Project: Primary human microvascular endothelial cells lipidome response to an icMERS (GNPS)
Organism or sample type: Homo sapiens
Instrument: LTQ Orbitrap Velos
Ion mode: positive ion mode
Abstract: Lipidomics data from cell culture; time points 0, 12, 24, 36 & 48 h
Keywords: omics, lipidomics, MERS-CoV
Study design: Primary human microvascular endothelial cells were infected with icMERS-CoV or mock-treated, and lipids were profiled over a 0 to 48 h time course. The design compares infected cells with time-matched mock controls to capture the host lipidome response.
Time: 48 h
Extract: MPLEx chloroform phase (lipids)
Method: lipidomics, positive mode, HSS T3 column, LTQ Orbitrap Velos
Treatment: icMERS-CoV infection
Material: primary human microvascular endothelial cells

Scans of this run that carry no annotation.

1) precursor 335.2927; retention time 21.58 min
81.089,7
95.088,9
109.126,9
123.103,12
137.135,11
165.109,8
179.164,10
181.154,7
193.230,8
195.183,8
209.168,9
223.209,7
235.119,8
251.155,9
265.253,8
279.214,11
299.274,21
317.279,100

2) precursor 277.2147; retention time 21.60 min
111.103,16
123.099,12
135.065,25
137.130,22
149.094,19
151.123,29
161.135,13
163.163,19
165.096,35
175.126,59
189.142,8
193.182,19
203.193,56
207.212,9
219.226,13
221.223,20
235.244,13
259.217,100

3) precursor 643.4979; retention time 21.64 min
140.106,12
309.277,4
376.243,3
377.252,15
378.259,12
445.314,100
458.321,3
475.311,18
489.377,24
490.384,4
501.377,9
514.383,3
529.444,3
531.374,73
557.438,40
570.445,3
587.434,3
643.499,86

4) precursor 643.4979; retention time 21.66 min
309.280,1
377.421,2
378.348,9
445.325,11
475.363,7
489.491,3
490.380,10
501.475,4
516.513,2
530.512,3
531.386,100
557.375,31
570.526,1
587.515,7
613.499,9
625.469,5
626.549,2
634.918,2

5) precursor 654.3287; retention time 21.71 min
268.216,9
636.826,35
637.534,100
638.792,11
645.413,12

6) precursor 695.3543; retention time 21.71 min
184.099,14
271.246,5
283.206,20
284.342,11
308.287,10
311.216,8
570.351,7
583.328,12
635.485,8
637.408,7
639.243,15
648.509,6
660.477,5
676.580,5
677.566,15
678.530,71
683.710,5
686.749,100

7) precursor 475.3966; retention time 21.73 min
209.156,3
321.267,14
322.205,2
363.255,49
364.194,5
401.139,3
403.334,5
419.188,100
419.894,4
457.350,7
460.377,13
461.420,2
466.427,2
475.398,81

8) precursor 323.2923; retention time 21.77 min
95.085,12
97.101,6
99.080,5
109.101,23
111.116,5
121.100,7
123.116,32
137.132,11
149.132,6
151.147,12
163.147,5
165.163,9
265.251,25
281.283,18
287.272,5
305.246,6
305.282,20
323.296,100

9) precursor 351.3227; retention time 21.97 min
95.115,5
123.123,9
127.070,12
137.176,5
149.097,5
165.164,5
191.228,10
193.221,6
207.254,4
239.224,63
267.252,5
277.275,4
293.281,15
295.238,11
305.376,4
315.335,14
333.328,100
334.363,4

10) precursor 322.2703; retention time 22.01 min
151.172,6
163.127,4
180.198,5
182.227,4
209.182,11
210.234,13
220.268,16
238.277,6
262.319,7
263.325,5
264.331,14
267.332,9
280.329,6
286.342,12
287.305,15
294.320,9
304.301,100
305.305,32

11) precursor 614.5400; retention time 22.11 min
140.143,10
460.411,3
475.398,5
476.402,1
501.413,2
502.409,7
503.412,1
599.512,1
614.533,100

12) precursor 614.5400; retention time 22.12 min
140.170,5
363.298,3
389.416,1
460.454,12
475.456,32
501.828,18
502.464,100
503.168,3
542.516,2
596.577,2
599.534,3

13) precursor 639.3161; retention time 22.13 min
181.025,3
337.022,3
338.026,3
339.027,3
369.181,13
393.085,4
394.088,7
395.090,7
433.153,3
470.118,2
471.122,2
525.173,2
526.182,13
527.185,31
582.243,22
583.247,100
611.324,10
639.313,27

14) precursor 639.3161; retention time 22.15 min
369.255,1
526.336,2
527.269,3
581.644,4
582.689,56
583.330,100
611.362,11

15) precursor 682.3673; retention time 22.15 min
295.262,2
337.022,1
393.084,3
469.116,1
525.177,16
581.240,100
637.303,52

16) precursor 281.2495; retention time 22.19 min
109.114,6
123.117,8
137.138,12
151.166,13
155.124,7
165.185,12
169.167,9
179.203,10
183.136,12
197.171,17
207.196,21
211.152,9
225.190,8
235.275,62
245.236,14
246.225,7
263.264,100
264.227,13

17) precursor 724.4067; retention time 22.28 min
271.043,16
539.641,11
619.476,13
636.849,12
637.541,13
638.462,42
660.439,11
661.410,27
665.075,13
666.564,16
688.691,12
689.449,20
690.523,15
705.742,13
706.728,79
707.598,74
712.908,10
715.632,100

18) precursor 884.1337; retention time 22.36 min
227.276,1
283.286,2
309.259,1
339.962,18
482.151,1
510.041,100
528.028,18
854.271,3
865.341,1
867.017,14

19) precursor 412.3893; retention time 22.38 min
141.086,40
159.203,27
221.095,10
226.986,20
239.011,45
283.242,9
319.095,10
331.051,9
352.423,13
354.410,22
356.385,22
365.328,9
370.364,9
376.366,40
377.377,15
393.673,16
394.434,100
395.328,67

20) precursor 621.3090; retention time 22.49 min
322.293,2
353.208,9
415.238,2
508.439,2
509.384,2
561.601,2
563.565,1
565.268,100
566.264,21
602.659,2
603.536,6
604.497,2
612.088,2

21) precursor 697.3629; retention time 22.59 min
283.273,26
323.335,36
340.054,10
505.517,11
585.559,8
599.615,16
603.560,8
610.514,32
623.486,11
637.483,71
638.591,43
639.409,100
641.453,9
655.357,22
661.838,11
679.494,72
680.413,90
688.390,9

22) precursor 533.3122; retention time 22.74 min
309.342,14
378.337,3
379.303,4
392.322,10
419.335,3
420.285,14
421.348,21
445.274,3
473.411,3
475.303,7
477.410,3
497.440,6
502.789,3
503.457,6
515.384,35
516.311,9
524.725,100
525.361,8

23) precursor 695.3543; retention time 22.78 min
225.181,8
308.728,6
363.036,10
414.039,8
479.716,12
492.521,7
507.419,11
619.606,25
621.506,8
635.726,21
637.462,7
639.353,8
640.558,14
658.933,14
660.589,10
677.591,58
678.466,46
687.075,100

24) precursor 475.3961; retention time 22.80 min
209.150,3
289.061,3
291.228,1
307.072,4
321.275,7
345.124,11
363.134,11
363.273,19
401.186,9
403.353,2
419.197,10
460.374,4
475.398,100

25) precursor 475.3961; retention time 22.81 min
209.175,2
321.287,11
363.294,36
364.278,3
401.206,3
403.350,3
419.214,100
457.345,5
458.340,1
460.396,9
461.376,2
466.465,2

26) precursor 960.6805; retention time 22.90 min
227.176,3
309.278,49
335.323,3
353.258,6
397.323,2
441.431,5
485.336,3
529.451,1
617.336,1
635.616,2
660.388,2
661.415,2
855.814,1
899.697,3
900.761,9
943.682,100
944.730,2
960.694,7

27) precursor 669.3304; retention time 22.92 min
171.138,2
181.026,3
199.169,2
245.092,1
283.109,2
283.262,1
301.155,3
313.119,3
369.181,44
387.191,2
433.152,2
501.137,1
557.204,19
583.256,3
613.266,100
639.317,4
669.328,86

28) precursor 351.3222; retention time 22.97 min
109.108,5
111.100,2
123.132,4
127.066,13
137.142,2
149.143,1
165.126,2
191.193,5
207.190,2
209.175,1
239.200,100
277.326,1
293.281,10
295.228,2
309.256,1
315.330,6
333.299,37
334.320,1

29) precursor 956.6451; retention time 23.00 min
227.141,6
309.250,46
335.378,1
353.289,2
441.309,2
569.278,2
613.426,1
631.360,2
851.659,1
895.661,3
896.626,8
939.030,14
939.674,100

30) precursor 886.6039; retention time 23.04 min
283.300,35
309.321,2
415.406,1
587.416,2
626.549,1
701.705,1
781.783,1
825.846,1
851.687,2
868.938,11
869.712,100

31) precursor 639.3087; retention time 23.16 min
181.025,2
337.022,3
338.026,3
339.026,3
369.181,8
393.084,4
394.088,8
395.089,7
433.154,2
470.120,2
471.122,3
525.178,2
526.182,14
527.184,31
582.244,22
583.247,100
611.325,8
639.311,19

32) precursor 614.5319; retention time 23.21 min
140.152,4
363.316,2
389.301,2
460.478,11
475.423,27
476.448,3
501.580,10
502.464,100
503.414,10
542.631,2
557.440,1
558.289,2
596.549,22
597.475,7
599.554,3

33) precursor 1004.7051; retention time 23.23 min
309.253,48
335.278,4
353.252,7
397.314,3
441.250,6
485.367,3
529.324,1
573.345,2
617.279,1
661.432,1
679.470,4
899.613,2
943.773,3
944.794,1
987.646,100

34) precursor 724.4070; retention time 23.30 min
233.141,10
283.257,18
291.133,9
297.284,9
309.245,24
310.370,23
626.609,7
638.335,33
661.391,14
666.454,12
668.438,8
688.546,10
689.583,12
693.777,8
705.936,14
706.752,43
707.522,100
715.643,57

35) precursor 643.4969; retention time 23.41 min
378.245,18
445.361,12
475.336,15
488.455,4
489.427,3
490.418,38
501.437,9
516.480,4
531.383,100
556.659,4
557.493,88
558.232,2
570.551,2
587.487,25
613.533,34
625.542,11
626.550,19
634.891,3

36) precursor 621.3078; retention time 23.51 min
322.299,2
353.226,10
415.141,1
437.427,2
503.567,1
509.289,3
545.607,2
561.445,2
565.317,100
566.316,22
575.576,2
602.701,1
603.496,4
604.503,2
612.241,3
613.018,2

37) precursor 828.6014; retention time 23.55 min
309.285,44
335.262,2
353.300,4
397.322,1
441.283,4
485.422,1
503.286,2
723.526,1
767.586,2
768.593,3
811.583,100

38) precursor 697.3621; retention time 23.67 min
133.085,13
134.089,2
177.111,3
199.132,1
273.256,1
309.277,100
310.281,65
353.303,2
354.312,1
376.257,1
525.161,2
639.321,1
655.312,1

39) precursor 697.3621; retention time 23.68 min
283.260,2
309.262,35
310.266,20
323.395,3
441.430,2
442.362,1
610.461,2
637.265,13
638.362,4
639.461,6
641.405,2
655.425,2
662.530,1
679.516,60
680.510,100
688.434,3

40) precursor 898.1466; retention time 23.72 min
227.179,9
309.255,3
310.278,2
339.993,12
496.165,3
524.105,100
524.969,1
542.109,28
542.750,1
740.459,1
852.663,2
866.740,1
868.098,10
868.699,6
879.897,2
881.263,23
890.209,1

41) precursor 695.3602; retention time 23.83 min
133.086,12
176.978,4
181.025,5
184.074,4
226.827,4
309.277,100
369.181,19
452.879,3
469.079,8
470.091,4
483.906,4
509.124,4
513.703,4
525.160,17
586.979,4
624.669,4
637.326,7
639.285,9

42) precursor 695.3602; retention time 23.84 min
283.326,9
284.293,5
309.374,17
311.307,13
369.194,8
583.093,9
635.551,48
637.352,55
638.491,5
639.368,49
656.782,8
658.783,6
660.446,7
677.475,40
678.494,100
679.552,26
686.883,71
687.557,10

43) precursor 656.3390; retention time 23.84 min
133.085,33
147.116,49
148.903,24
184.073,38
199.169,90
227.200,71
255.227,25
292.196,27
304.851,27
376.260,48
377.260,80
469.078,62
483.736,26
525.169,35
544.193,44
583.244,79
600.250,100
639.305,70

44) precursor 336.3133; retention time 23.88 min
83.109,4
112.056,22
141.103,3
151.127,2
159.105,2
163.009,7
170.195,1
175.071,2
212.213,1
221.189,2
224.184,100
226.233,2
239.048,2
240.238,2
280.273,1
301.313,14
318.343,7
319.331,40

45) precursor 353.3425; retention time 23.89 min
95.122,36
97.131,24
109.119,73
111.125,31
123.124,70
125.156,26
137.145,47
151.133,100
165.176,50
179.207,28
191.218,47
193.201,78
207.196,20
233.231,22
309.297,26
317.357,78
335.320,91
353.343,36

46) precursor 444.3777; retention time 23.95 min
123.158,6
165.149,7
248.147,8
283.295,10
318.185,45
333.376,8
342.737,11
370.354,9
381.328,10
387.477,8
388.321,28
389.331,31
398.338,10
399.363,11
408.725,7
409.451,11
426.336,90
427.252,100

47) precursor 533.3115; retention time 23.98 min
377.395,5
378.394,6
391.741,4
392.360,7
419.461,25
420.415,67
421.335,30
470.350,4
473.414,9
475.413,12
477.347,4
487.595,5
497.452,12
514.477,9
515.428,100
516.435,17
524.249,6
524.871,8

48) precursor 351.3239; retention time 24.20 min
95.085,32
97.101,17
109.101,82
111.116,17
121.101,16
123.116,60
135.116,14
137.132,26
149.132,17
151.148,40
165.163,15
191.179,17
239.197,24
293.283,69
309.314,61
333.279,12
333.313,20
351.321,100

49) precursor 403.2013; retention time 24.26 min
109.110,2
151.060,3
247.271,2
249.230,4
253.220,2
263.264,2
277.253,3
281.279,2
291.104,5
329.213,6
345.365,3
347.138,100
348.233,4
357.389,2
367.365,2
384.331,3
385.345,32
386.309,3

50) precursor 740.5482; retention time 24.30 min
309.307,46
335.296,1
353.248,2
415.352,1
441.430,3
485.494,1
679.580,2
680.574,2
722.969,10
723.597,100
731.746,1

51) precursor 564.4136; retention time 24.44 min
282.307,5
283.331,3
309.311,9
424.248,2
462.440,2
480.405,100
481.416,10
508.433,46
509.412,4
545.713,2
546.706,13
547.484,46
555.666,1

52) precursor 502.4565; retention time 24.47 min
140.132,8
251.225,3
277.312,2
363.369,47
389.480,9
390.394,100
391.105,3
484.461,2
485.378,3

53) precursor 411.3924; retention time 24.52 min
123.104,4
149.118,7
271.326,5
285.299,6
289.253,30
309.353,4
323.369,7
327.263,7
337.382,5
351.337,16
355.285,65
356.363,10
365.386,8
367.374,5
369.420,11
375.368,17
393.399,100
394.367,24

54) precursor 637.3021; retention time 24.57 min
147.116,2
165.031,1
239.046,1
295.108,1
309.278,1
310.281,2
337.022,8
353.186,7
393.085,22
449.147,1
469.116,5
525.177,38
581.239,100
637.301,60

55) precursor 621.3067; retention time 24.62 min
415.218,2
509.341,2
561.527,2
565.282,100
566.292,19
603.510,5
612.218,5
613.125,2

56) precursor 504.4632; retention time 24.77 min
140.133,7
141.125,5
251.245,3
252.253,3
363.309,12
364.340,41
365.349,18
389.348,2
390.376,34
391.368,100
392.354,47
443.248,20
459.250,8
461.293,17
486.287,6

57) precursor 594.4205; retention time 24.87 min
184.073,1
291.193,4
292.200,1
340.003,3
375.250,7
376.258,23
384.227,5
426.310,7
468.283,4
492.357,1
510.367,100
576.415,3
594.424,70

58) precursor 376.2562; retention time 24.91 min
83.051,5
95.089,5
109.095,5
113.123,17
131.028,41
149.140,6
236.152,10
250.161,24
292.308,7
293.194,12
302.338,8
320.289,9
330.324,5
331.299,7
341.266,6
357.380,20
358.316,100
359.223,23

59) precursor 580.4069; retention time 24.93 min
376.260,2
440.452,1
478.404,2
496.376,100
497.397,8
522.414,1
524.315,16
525.206,39
545.515,2
561.779,1
562.456,24
563.447,6
571.584,4

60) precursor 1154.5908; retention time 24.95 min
309.286,100
368.286,7
423.459,8
569.100,9
676.498,9
750.865,7
760.605,11
940.830,13
999.572,15
1016.370,7
1017.670,9
1045.763,14
1069.807,7
1080.817,8
1091.734,6
1108.127,8
1136.784,44
1137.700,64

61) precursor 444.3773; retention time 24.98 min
149.186,8
191.241,9
221.208,9
223.207,13
318.174,11
342.342,9
363.348,9
381.339,19
387.348,18
388.315,47
389.306,37
399.314,12
408.364,9
409.428,19
412.356,12
426.320,93
427.295,100
435.356,8

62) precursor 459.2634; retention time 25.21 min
309.278,2
347.139,14
403.202,100
459.264,15

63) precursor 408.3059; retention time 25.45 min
220.178,12
221.169,78
222.228,18
248.313,9
249.174,20
250.180,72
266.175,52
294.229,6
334.377,10
350.387,12
352.353,8
362.309,57
363.326,10
372.353,11
389.366,21
390.380,100
391.322,15
406.335,23

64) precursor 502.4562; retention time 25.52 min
140.128,8
251.241,3
277.295,1
363.365,47
364.309,2
389.364,9
390.373,100
391.314,5
484.474,1
485.402,2

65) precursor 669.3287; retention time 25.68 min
147.116,4
175.015,2
181.025,58
227.046,5
245.093,14
257.056,2
283.108,9
283.144,2
297.124,2
301.155,22
313.119,27
327.135,2
369.181,100
383.196,2
501.142,11
557.204,36
613.266,38
669.329,5

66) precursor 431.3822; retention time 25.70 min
95.085,3
98.984,4
109.101,4
121.101,2
123.080,8
123.116,5
137.095,2
137.132,2
149.059,4
149.131,2
151.148,3
165.126,2
245.152,2
311.293,87
312.297,100
315.228,7
329.245,2
431.387,67

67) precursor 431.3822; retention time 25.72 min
123.097,8
149.173,7
163.156,13
173.125,28
191.161,10
198.251,8
209.142,15
226.193,8
227.168,9
228.198,29
244.206,100
311.375,58
312.335,84
375.280,10
385.463,8
403.425,10
413.352,46
414.363,8

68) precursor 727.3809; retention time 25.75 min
90.063,3
133.085,25
134.088,4
145.114,3
177.112,9
242.283,3
267.990,3
309.278,9
310.284,4
369.181,32
404.680,4
557.201,10
576.103,3
597.454,3
602.788,4
613.266,88
656.254,3
669.328,100

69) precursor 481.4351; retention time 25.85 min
151.197,4
193.223,3
295.244,2
355.225,2
381.306,2
382.368,3
393.366,8
407.374,6
417.432,6
421.441,7
423.371,9
425.409,7
435.466,18
437.385,3
445.357,18
449.375,3
463.395,100
464.435,28

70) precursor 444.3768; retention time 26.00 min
223.180,29
224.176,19
257.190,12
300.308,11
318.242,10
345.235,29
370.339,8
381.451,17
386.362,16
387.344,8
388.247,47
389.241,37
399.279,15
409.283,21
412.277,8
426.343,100
427.274,76
436.013,21

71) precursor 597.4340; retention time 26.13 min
123.041,29
123.117,16
181.083,30
255.121,25
283.259,30
284.266,28
297.276,26
298.283,28
307.186,33
377.259,22
439.286,19
495.339,42
500.020,17
512.378,42
513.341,91
518.447,18
523.355,19
579.394,100

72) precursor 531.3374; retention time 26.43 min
265.256,2
387.389,2
393.245,2
404.383,3
419.324,100
429.356,2
441.487,2
457.381,3
471.404,4
473.450,8
475.249,71
485.506,2
487.506,2
489.484,2
496.574,3
513.447,41
514.387,6
522.847,2

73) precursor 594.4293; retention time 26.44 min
135.080,1
291.193,12
292.201,2
340.004,1
375.250,13
376.258,30
384.226,10
426.310,17
468.283,4
492.358,2
510.367,100
520.350,1
576.413,3
594.424,29

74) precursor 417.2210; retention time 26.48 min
109.101,2
123.116,3
137.132,1
149.059,3
249.066,3
251.046,10
263.046,38
300.288,1
305.093,78
305.122,11
307.108,13
315.228,1
316.230,3
319.108,19
361.155,100
363.171,7
375.171,3
417.217,23
